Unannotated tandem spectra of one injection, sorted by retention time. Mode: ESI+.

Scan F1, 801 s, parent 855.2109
peak 225.0425 I=11
peak 299.0661 I=18
peak 355.0686 I=13
peak 356.0721 I=12
peak 371.1007 I=9
peak 372.1062 I=20
peak 373.1003 I=8
peak 445.1224 I=13
peak 446.1154 I=8
peak 855.2096 I=100

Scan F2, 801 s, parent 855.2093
peak 285.0094 I=7
peak 299.0639 I=4
peak 355.0699 I=13
peak 356.0718 I=9
peak 357.0664 I=6
peak 371.1040 I=15
peak 372.1028 I=10
peak 373.0983 I=6
peak 446.1250 I=6
peak 855.2089 I=100

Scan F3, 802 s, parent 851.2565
peak 223.0658 I=31
peak 225.0457 I=33
peak 285.0116 I=54
peak 299.0652 I=60
peak 300.0616 I=27
peak 355.0711 I=100
peak 356.0713 I=33
peak 359.0320 I=35
peak 371.1022 I=75
peak 445.1209 I=41

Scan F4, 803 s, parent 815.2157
peak 225.0459 I=31
peak 239.0969 I=56
peak 240.0936 I=22
peak 281.0481 I=45
peak 283.0316 I=23
peak 285.0114 I=27
peak 299.0670 I=57
peak 300.0658 I=33
peak 344.9730 I=27
peak 355.0714 I=100

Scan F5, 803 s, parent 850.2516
peak 223.0636 I=46
peak 285.0099 I=44
peak 299.0612 I=67
peak 300.0622 I=30
peak 355.0699 I=100
peak 356.0741 I=26
peak 357.0681 I=24
peak 359.0263 I=46
peak 371.1026 I=75
peak 372.0975 I=24

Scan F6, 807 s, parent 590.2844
peak 299.0289 I=18
peak 317.0207 I=8
peak 387.2030 I=8
peak 493.2136 I=9
peak 533.2186 I=12
peak 549.2583 I=100
peak 550.2598 I=27
peak 551.2561 I=34
peak 552.2586 I=8
peak 587.5496 I=15

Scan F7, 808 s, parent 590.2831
peak 250.1634 I=12
peak 317.0202 I=10
peak 345.0638 I=11
peak 495.1878 I=12
peak 533.2248 I=24
peak 549.2545 I=100
peak 550.2584 I=37
peak 551.2595 I=58
peak 587.5502 I=45
peak 588.5458 I=49

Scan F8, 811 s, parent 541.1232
peak 167.0613 I=13
peak 209.0085 I=9
peak 267.0235 I=6
peak 282.2894 I=6
peak 299.0621 I=24
peak 301.0517 I=20
peak 519.9909 I=6
peak 525.1568 I=6
peak 538.1575 I=10
peak 541.1224 I=100

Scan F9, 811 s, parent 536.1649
peak 149.0447 I=23
peak 167.0546 I=22
peak 225.0417 I=22
peak 281.0531 I=30
peak 299.0612 I=100
peak 326.9656 I=33
peak 345.9767 I=22
peak 359.0302 I=22
peak 503.1146 I=26
peak 536.1611 I=32

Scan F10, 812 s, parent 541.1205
peak 121.1183 I=11
peak 176.0765 I=11
peak 205.9247 I=12
peak 223.0797 I=20
peak 283.0511 I=11
peak 299.0610 I=12
peak 301.0563 I=11
peak 521.1314 I=22
peak 538.5659 I=13
peak 541.1216 I=100

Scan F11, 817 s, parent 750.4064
peak 219.0959 I=4
peak 693.3588 I=17
peak 694.3532 I=8
peak 695.3569 I=11
peak 709.3845 I=100
peak 710.3833 I=44
peak 711.3834 I=34
peak 712.3755 I=14
peak 712.4214 I=5

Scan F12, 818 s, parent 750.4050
peak 387.2072 I=6
peak 473.1509 I=5
peak 487.1895 I=5
peak 653.3020 I=4
peak 693.3447 I=22
peak 695.3371 I=7
peak 709.3810 I=100
peak 710.3846 I=40
peak 711.3830 I=33
peak 712.3898 I=14

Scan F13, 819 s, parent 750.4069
peak 631.4249 I=4
peak 693.3562 I=13
peak 694.3563 I=4
peak 695.3411 I=5
peak 709.3803 I=100
peak 710.3832 I=29
peak 711.3832 I=38
peak 712.3790 I=15

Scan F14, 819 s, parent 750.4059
peak 473.1516 I=5
peak 487.1889 I=6
peak 653.3214 I=5
peak 693.3550 I=22
peak 694.3565 I=7
peak 695.3555 I=9
peak 709.3798 I=100
peak 710.3886 I=45
peak 711.3854 I=45
peak 712.3825 I=17

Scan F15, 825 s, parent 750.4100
peak 331.1501 I=7
peak 333.0760 I=4
peak 488.1872 I=5
peak 693.3544 I=15
peak 694.3534 I=6
peak 695.3567 I=7
peak 709.3813 I=100
peak 710.3855 I=50
peak 711.3794 I=47
peak 712.3831 I=19

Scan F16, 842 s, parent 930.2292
peak 225.0419 I=4
peak 285.0046 I=3
peak 299.0593 I=5
peak 301.0658 I=5
peak 356.0685 I=5
peak 357.0686 I=6
peak 371.1015 I=14
peak 373.0974 I=7
peak 447.1193 I=4
peak 930.2276 I=100

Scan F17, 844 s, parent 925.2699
peak 223.0636 I=35
peak 225.0434 I=76
peak 285.0064 I=38
peak 299.0606 I=59
peak 355.0706 I=77
peak 356.0713 I=45
peak 359.0308 I=59
peak 371.1010 I=97
peak 445.1185 I=46
peak 922.0024 I=100

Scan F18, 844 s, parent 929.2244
peak 299.0626 I=7
peak 355.0714 I=13
peak 356.0709 I=10
peak 357.0713 I=10
peak 371.1038 I=14
peak 372.1072 I=11
peak 429.0863 I=10
peak 446.1221 I=6
peak 447.1151 I=8
peak 929.2271 I=100

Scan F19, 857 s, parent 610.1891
peak 149.0461 I=27
peak 239.0906 I=37
peak 285.0084 I=30
peak 299.0583 I=32
peak 300.0604 I=20
peak 301.0589 I=24
peak 355.0686 I=100
peak 356.0708 I=27
peak 357.0721 I=26
peak 610.1848 I=95

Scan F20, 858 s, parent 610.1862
peak 239.0949 I=41
peak 266.9975 I=15
peak 285.0152 I=20
peak 286.0089 I=14
peak 299.0633 I=31
peak 300.0627 I=15
peak 355.0702 I=100
peak 357.0640 I=20
peak 415.0392 I=15
peak 610.1839 I=94

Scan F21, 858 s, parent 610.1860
peak 149.0447 I=18
peak 239.0944 I=35
peak 281.0489 I=19
peak 285.0085 I=50
peak 299.0601 I=63
peak 355.0712 I=100
peak 356.0712 I=24
peak 418.9961 I=17
peak 577.1274 I=17
peak 610.1852 I=80

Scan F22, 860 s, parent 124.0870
peak 84.0477 I=1
peak 124.0872 I=100

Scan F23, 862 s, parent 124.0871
peak 80.0623 I=3
peak 124.0880 I=100

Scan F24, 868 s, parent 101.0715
peak 100.0910 I=7
peak 100.1047 I=8
peak 100.9433 I=10
peak 101.0721 I=100

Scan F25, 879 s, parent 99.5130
peak 74.9390 I=25
peak 78.9990 I=27
peak 88.0071 I=100
peak 89.0071 I=77
peak 97.0108 I=79
peak 97.8877 I=29
peak 98.0072 I=36

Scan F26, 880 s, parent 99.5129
peak 74.9374 I=5
peak 84.0001 I=6
peak 88.0055 I=62
peak 97.0106 I=100
peak 98.0085 I=24

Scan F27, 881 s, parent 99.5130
peak 74.9421 I=6
peak 79.0024 I=5
peak 88.0054 I=32
peak 89.0030 I=10
peak 97.0096 I=100
peak 97.0322 I=6
peak 98.0072 I=9

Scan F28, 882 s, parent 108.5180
peak 78.0114 I=19
peak 86.0078 I=34
peak 87.0057 I=100
peak 95.0289 I=27
peak 96.0119 I=53
peak 97.0273 I=17
peak 98.0140 I=47
peak 99.0143 I=19

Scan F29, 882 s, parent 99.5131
peak 79.0007 I=13
peak 87.0058 I=91
peak 88.0060 I=58
peak 88.1184 I=16
peak 89.0014 I=16
peak 90.9483 I=10
peak 96.0120 I=53
peak 96.8603 I=12
peak 97.0106 I=100

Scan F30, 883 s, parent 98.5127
peak 77.9921 I=6
peak 82.9555 I=6
peak 87.0053 I=100
peak 87.9852 I=6
peak 88.0278 I=6
peak 88.0950 I=8
peak 95.0096 I=5
peak 96.0092 I=80
peak 97.0108 I=32

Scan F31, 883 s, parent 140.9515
peak 96.9723 I=9
peak 98.9774 I=11
peak 99.0929 I=7
peak 106.9424 I=8
peak 113.9631 I=19
peak 117.0319 I=7
peak 125.9624 I=8
peak 130.9327 I=7
peak 131.9742 I=14
peak 140.9523 I=100

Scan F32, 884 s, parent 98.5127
peak 77.9977 I=10
peak 87.0051 I=100
peak 88.0044 I=5
peak 89.9634 I=5
peak 90.9484 I=15
peak 96.0098 I=69
peak 96.9916 I=8
peak 97.0097 I=10

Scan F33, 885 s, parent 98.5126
peak 78.0002 I=8
peak 82.9977 I=8
peak 87.0051 I=100
peak 87.0417 I=4
peak 88.0067 I=12
peak 90.9585 I=4
peak 95.0082 I=5
peak 96.0099 I=93
peak 97.0108 I=18

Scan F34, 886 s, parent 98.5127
peak 78.0022 I=16
peak 78.9980 I=8
peak 79.0217 I=6
peak 86.0076 I=8
peak 87.0053 I=71
peak 87.1115 I=8
peak 88.0227 I=14
peak 90.9488 I=10
peak 95.0115 I=17
peak 96.0103 I=100

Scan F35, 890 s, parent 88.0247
peak 77.9984 I=100
peak 85.0112 I=84
peak 86.0080 I=32

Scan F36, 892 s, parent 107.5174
peak 77.0021 I=54
peak 86.0079 I=100
peak 87.0064 I=35
peak 87.1151 I=27
peak 88.9343 I=52
peak 95.0126 I=100
peak 96.0092 I=67
peak 97.0318 I=83

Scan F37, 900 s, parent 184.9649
peak 90.9493 I=24
peak 97.9686 I=17
peak 118.9423 I=21
peak 131.9680 I=23
peak 141.9593 I=94
peak 146.9619 I=23
peak 148.9635 I=30
peak 159.9673 I=100
peak 163.9374 I=34
peak 181.9490 I=29

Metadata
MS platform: maXis 4G
Run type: blank
Dataset: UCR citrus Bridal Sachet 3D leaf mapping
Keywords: citrus, orange, HLB, greening, leaf
Accession: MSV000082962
